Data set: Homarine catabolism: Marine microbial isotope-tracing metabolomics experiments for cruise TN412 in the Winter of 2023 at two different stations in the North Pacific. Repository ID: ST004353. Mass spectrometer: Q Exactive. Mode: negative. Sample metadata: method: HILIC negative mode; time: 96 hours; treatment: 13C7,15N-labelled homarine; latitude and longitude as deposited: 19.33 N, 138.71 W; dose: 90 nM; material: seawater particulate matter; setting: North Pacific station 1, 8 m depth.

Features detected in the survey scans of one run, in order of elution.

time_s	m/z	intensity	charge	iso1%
821	177.040	1.8e5	-	-
821	194.988	4.5e4	-	-
821	328.926	3.9e4	-	-
822	61.027	9.1e4	-	-
822	80.011	5.7e4	-	-
822	135.970	3.9e4	-	-
825	161.009	3.9e4	-	-
825	228.070	2.7e4	-	-
825	88.003	2.5e4	-	-
825	184.938	6.4e4	-	-
825	199.170	3.1e4	-	-
826	339.904	4.2e4	-	-
826	394.851	3.9e4	-	-
827	333.060	4.2e4	-	-
828	157.012	3.4e4	-	-
830	222.915	1.7e5	-	-
830	310.878	3.6e4	-	-
830	138.941	3.1e4	-	-
830	116.959	3.0e4	-	-
830	165.040	2.4e4	-	-
830	123.986	2.3e4	-	-
831	168.050	3.4e4	-	-
832	106.040	6.8e4	-	-
832	272.019	3.9e4	-	-
832	283.629	3.8e4	-	-
832	170.996	3.4e4	-	-
833	188.939	1.7e5	-	-
833	214.080	1.6e5	-	-
833	78.958	3.1e4	-	-
835	131.034	1.1e5	-	-
835	113.023	3.1e4	-	-
836	117.928	1.1e5	-	-
836	61.027	7.2e4	-	-
836	117.018	3.6e4	-	-
836	109.941	2.8e4	-	-
837	241.031	4.3e4	-	-
837	99.008	2.6e4	-	-
839	61.003	6.3e4	-	-
839	146.024	4.2e4	-	-
839	219.175	3.2e4	-	-
840	161.045	1.1e5	-	-
840	201.038	6.6e4	-	-
840	114.933	6.2e4	-	-
840	212.877	4.1e4	-	-
840	78.918	3.7e4	-	-
841	103.003	2.3e5	-	-
841	214.082	1.5e5	-	-
841	137.940	1.1e5	-	-
841	211.278	3.9e4	-	-
841	328.926	3.9e4	-	-
842	135.019	3.6e4	-	-
842	254.919	3.0e4	-	-
843	337.907	8.9e4	-	-
843	136.023	5.3e4	-	-
843	74.024	3.6e4	-	-
843	88.003	3.2e4	-	-
844	162.959	2.4e5	-	-
844	71.013	5.9e4	-	-
844	157.012	3.3e4	-	-
844	120.971	2.6e4	-	-
844	178.934	2.3e4	-	-
845	137.027	1.4e5	-	-
846	172.970	2.6e4	-	-
847	115.003	1.4e5	-	-
848	146.024	4.6e4	-	-
849	144.975	2.9e4	-	-
850	80.916	4.2e4	-	-
851	181.014	5.1e4	-	-
851	88.987	4.0e4	-	-
851	196.935	3.4e4	-	-
852	61.018	7.0e4	-	-
852	250.948	4.3e4	-	-
852	138.910	3.1e4	-	-
853	334.897	3.6e4	-	-
853	406.903	3.0e4	-	-
853	86.024	2.7e4	-	-
854	228.932	1.7e5	-	-
854	204.913	6.6e4	-	-
854	235.121	4.8e4	-	-
854	118.926	3.8e4	-	-
854	226.893	2.8e4	-	-
854	272.019	2.6e4	-	-
855	214.081	1.4e5	-	-
855	280.906	3.4e4	-	-
855	207.051	3.3e4	-	-
856	131.034	5.7e4	-	-
856	394.851	3.6e4	-	-
856	114.935	3.2e4	-	-
856	82.960	2.2e4	-	-
857	107.049	2.7e4	-	-
858	106.040	2.2e5	-	-
859	141.001	9.2e4	-	-
860	78.918	3.3e4	-	-
861	99.925	5.0e4	-	-
861	199.170	4.0e4	-	-
861	190.919	2.5e4	-	-
862	101.060	1.3e5	-	-
862	143.071	3.2e4	-	-
864	228.070	3.2e4	-	-
865	112.985	4.6e4	-	-
865	272.019	3.0e4	-	-
866	74.024	5.0e4	-	-
866	78.958	2.5e4	-	-
867	241.012	2.2e4	-	-
868	132.056	5.9e4	-	-
869	61.027	6.9e4	-	-
869	219.175	3.0e4	-	-
871	334.897	3.8e4	-	-
872	284.268	3.4e4	-	-
872	115.920	2.8e4	-	-
872	82.029	2.4e4	-	-
872	312.902	2.1e4	-	-
873	100.985	1.6e5	-	-
873	224.930	2.4e4	-	-
873	61.002	1.6e5	-	-
873	83.024	1.2e5	-	-
874	65.013	7.2e4	-	-
874	71.013	4.6e4	-	-
874	86.024	4.0e4	-	-
874	118.008	2.4e4	-	-
874	81.045	2.2e4	-	-
875	98.024	6.8e4	-	-
875	211.278	3.4e4	-	-
875	120.971	2.7e4	-	-
876	178.903	3.4e4	-	-
879	172.970	3.5e4	-	-
880	136.891	2.0e4	-	-
881	180.958	1.2e5	-	-
881	148.961	4.4e4	-	-
881	167.057	3.9e4	-	-
881	328.926	3.1e4	-	-
881	145.123	1.9e4	-	-
882	154.959	3.2e4	-	-
882	107.049	2.9e4	-	-
883	61.017	1.9e5	-	-
884	168.050	2.8e4	-	-
885	91.029	1.1e5	-	-
885	114.935	3.0e4	-	-
885	259.023	2.9e4	-	-
886	61.018	9.9e4	-	-
886	256.891	3.9e4	-	-
886	143.071	2.8e4	-	-
887	94.992	1.7e5	-	-
887	149.008	1.2e5	-	-
887	61.998	9.0e4	-	-
887	328.880	7.2e4	-	-
887	95.024	4.1e4	-	-
887	226.893	3.1e4	-	-
888	246.930	6.7e4	-	-
888	394.851	4.6e4	-	-
888	68.013	3.1e4	-	-
889	212.877	3.4e4	-	-
889	93.017	2.9e4	-	-
889	87.019	2.9e4	-	-
890	254.919	3.9e4	-	-
890	118.926	3.5e4	-	-
890	116.959	3.5e4	-	-
890	250.948	2.7e4	-	-
890	194.939	2.5e4	-	-
891	214.080	1.3e5	-	-
891	262.908	1.1e5	-	-
892	107.035	1.1e5	-	-
892	140.965	9.9e4	-	-
892	132.056	9.4e4	-	-
892	120.056	4.1e4	-	-
893	137.940	1.1e5	-	-
893	223.046	1.1e5	-	-
893	256.236	4.5e4	-	-
893	228.070	4.2e4	-	-
894	109.040	1.1e5	-	-
894	141.001	8.4e4	-	-
894	92.024	5.4e4	-	-
894	81.045	5.2e4	-	-
894	280.906	4.1e4	-	-
894	82.040	3.8e4	-	-
894	272.019	3.2e4	-	-
894	144.975	2.6e4	-	-
895	74.993	1.4e5	-	-
896	115.003	2.8e4	-	-
897	61.002	1.6e5	-	-
897	78.918	3.5e4	-	-
898	158.934	1.9e5	-	-
898	224.906	1.0e5	-	-
899	152.917	1.4e5	-	-
899	141.001	8.3e4	-	-
900	336.859	1.9e5	-	-
900	157.123	1.5e5	-	-
901	259.840	1.5e5	-	-
902	93.034	2.5e5	-	-
914	226.891	2.4e5	-	-
917	314.865	2.3e5	-	-
918	101.060	2.3e5	-	-
919	236.884	2.4e5	-	-
923	184.007	1.5e5	-	-
923	75.008	1.4e5	-	-
923	83.024	1.6e5	-	-
923	61.017	1.4e5	-	-
925	61.017	2.4e5	-	-
926	214.080	2.0e5	-	-
926	218.905	1.5e5	-	-
928	254.895	1.3e5	-	-
929	276.842	1.1e5	-	-
929	98.966	1.0e5	-	-
929	141.001	1.0e5	-	-
930	92.049	1.5e5	-	-
930	249.970	1.0e5	-	-
930	412.845	6.9e4	-	-
931	314.865	1.2e5	-	-
932	151.039	5.3e4	-	-
933	259.840	1.8e5	-	-
935	434.827	1.1e5	-	-
935	414.821	6.3e4	-	-
936	470.898	6.4e4	-	-
936	232.884	5.8e4	-	-
936	154.965	4.3e4	-	-
937	146.024	4.9e4	-	-
938	337.907	5.7e4	-	-
938	338.855	3.6e4	-	-
939	115.920	7.8e4	-	-
939	148.954	4.2e4	-	-
939	215.010	3.4e4	-	-
940	283.638	5.0e4	-	-
941	220.939	1.0e5	-	-
941	100.933	7.4e4	-	-
941	88.003	3.7e4	-	-
944	143.071	3.1e4	-	-
945	352.824	5.1e4	-	-
945	434.813	4.8e4	-	-
945	336.859	2.1e5	-	-
945	456.809	6.6e4	-	-
945	492.880	6.1e4	-	-
945	409.002	4.6e4	-	-
945	99.044	4.1e4	-	-
945	173.009	4.0e4	-	-
945	157.012	3.9e4	-	-
945	328.887	3.0e4	-	-
945	339.905	2.9e4	-	-
945	165.040	2.7e4	-	-
945	123.983	2.6e4	-	-
946	208.937	5.6e4	-	-
946	528.951	5.3e4	-	-
946	171.910	4.8e4	-	-
946	283.630	4.0e4	-	-
946	123.901	3.9e4	-	-
946	648.901	3.1e4	-	-
946	107.049	2.4e4	-	-
948	107.035	8.1e4	-	-
948	216.897	5.9e4	-	-
948	71.013	3.7e4	-	-
948	189.040	3.5e4	-	-
949	106.040	2.3e5	-	-
949	92.024	3.9e4	-	-
949	184.976	3.2e4	-	-
949	478.791	3.0e4	-	-
949	115.003	3.0e4	-	-
949	93.000	3.0e4	-	-
951	123.938	2.6e4	-	-
952	86.024	3.2e4	-	-
952	228.070	2.9e4	-	-
954	117.018	1.7e5	-	-
954	232.874	7.1e4	-	-
954	61.028	4.9e4	-	-
954	212.017	3.8e4	-	-
954	218.886	3.5e4	-	-
954	358.829	3.3e4	-	-
954	74.990	3.0e4	-	-
955	136.939	1.2e5	-	-
955	161.009	6.2e4	-	-
956	61.017	8.2e4	-	-
956	61.027	7.2e4	-	-
956	71.013	4.0e4	-	-
956	93.017	2.1e4	-	-
957	120.937	4.2e4	-	-
957	172.970	3.0e4	-	-
960	95.951	4.8e4	-	-
961	165.019	1.2e5	-	-
961	254.857	6.5e4	-	-
961	61.004	4.3e4	-	-
961	149.008	3.7e4	-	-
961	219.175	2.5e4	-	-
962	238.879	5.7e4	-	-
963	209.009	2.0e5	-	-
963	191.019	1.7e5	-	-
963	147.008	3.9e4	-	-
964	238.891	1.4e5	-	-
964	358.841	6.2e4	-	-
965	358.829	3.1e4	-	-
966	205.035	5.5e4	-	-
966	294.850	4.2e4	-	-
966	107.049	3.6e4	-	-
966	380.823	3.4e4	-	-
966	78.918	3.2e4	-	-
966	91.039	2.6e4	-	-
966	192.910	9.1e4	-	-
966	134.915	5.5e4	-	-
966	136.891	2.7e4	-	-
968	98.955	2.1e5	-	-
968	156.939	4.0e4	-	-
968	211.278	3.9e4	-	-
968	99.044	3.3e4	-	-
968	228.070	3.1e4	-	-
968	165.040	3.1e4	-	-
968	138.937	2.6e4	-	-
968	143.071	2.4e4	-	-
969	158.934	2.3e5	-	-
969	260.874	8.2e4	-	-
969	176.932	8.0e4	-	-
969	300.867	3.2e4	-	-
969	106.040	1.9e5	-	-
969	170.027	2.7e4	-	-
970	174.908	2.8e4	-	-
971	87.019	1.9e4	-	-
972	71.013	3.7e4	-	-
972	123.984	2.0e4	-	-
973	237.124	7.0e4	-	-
975	152.917	1.5e5	-	-
975	167.057	2.7e4	-	-
976	235.122	3.2e4	-	-
977	139.937	2.7e4	-	-
979	308.048	2.6e4	-	-
980	386.034	4.2e4	-	-
980	219.175	2.7e4	-	-
980	115.920	2.6e4	-	-
980	172.957	2.5e4	-	-
981	237.871	9.5e4	-	-
981	134.894	9.1e4	-	-
981	339.905	2.8e4	-	-
982	160.892	4.2e4	-	-
982	172.970	2.8e4	-	-
982	123.901	2.6e4	-	-
983	240.871	1.1e5	-	-
983	234.872	9.4e4	-	-
984	157.012	4.1e4	-	-
984	159.893	3.8e4	-	-
984	154.959	3.1e4	-	-
984	107.049	2.1e4	-	-
984	116.079	2.1e4	-	-
985	74.993	1.1e5	-	-
985	238.870	1.0e5	-	-
985	141.001	7.9e4	-	-
985	162.893	6.3e4	-	-
985	158.893	2.9e4	-	-
985	144.975	1.9e4	-	-
986	258.882	6.6e4	-	-
986	242.873	4.4e4	-	-
986	133.013	3.6e4	-	-
986	76.990	2.5e4	-	-
987	236.870	5.3e4	-	-
988	239.872	5.2e4	-	-
989	109.941	2.4e4	-	-
990	195.906	3.1e4	-	-
990	157.086	2.0e4	-	-
991	224.906	1.1e5	-	-
992	214.081	1.3e5	-	-
992	61.017	1.2e5	-	-
992	283.629	3.9e4	-	-
992	212.877	3.7e4	-	-
992	358.841	3.7e4	-	-
992	174.908	3.6e4	-	-
993	94.992	2.4e5	-	-
994	136.891	1.8e5	-	-
994	196.885	8.1e4	-	-
994	80.916	8.0e4	-	-
994	68.013	6.9e4	-	-
994	61.027	7.2e4	-	-
994	246.930	2.0e4	-	-
995	184.938	4.7e4	-	-
997	105.045	2.8e4	-	-
997	226.888	2.5e4	-	-
998	199.170	4.8e4	-	-
998	80.011	4.5e4	-	-
998	87.019	3.0e4	-	-
998	82.960	2.6e4	-	-
999	115.003	3.5e4	-	-
999	118.008	3.4e4	-	-
1000	82.029	5.2e4	-	-
1000	94.029	2.8e4	-	-
1000	114.019	1.8e4	-	-
1001	61.027	7.2e4	-	-
1002	141.001	8.3e4	-	-
1002	95.951	3.2e4	-	-
1002	215.010	2.8e4	-	-
1003	228.070	2.5e4	-	-
1003	118.932	1.8e4	-	-
1004	254.857	3.4e4	-	-
1004	157.086	2.8e4	-	-
1005	242.904	4.6e4	-	-
1005	81.045	3.5e4	-	-
1006	78.918	3.3e4	-	-
1006	165.040	3.2e4	-	-
1006	178.903	2.2e4	-	-
1007	127.039	2.1e4	-	-
1008	282.897	3.1e4	-	-
1008	174.908	2.9e4	-	-
1009	98.966	4.4e4	-	-
1011	83.024	1.7e5	-	-
1011	107.035	1.6e5	-	-
1011	109.040	1.6e5	-	-
1011	91.029	1.1e5	-	-
1011	61.036	8.4e4	-	-
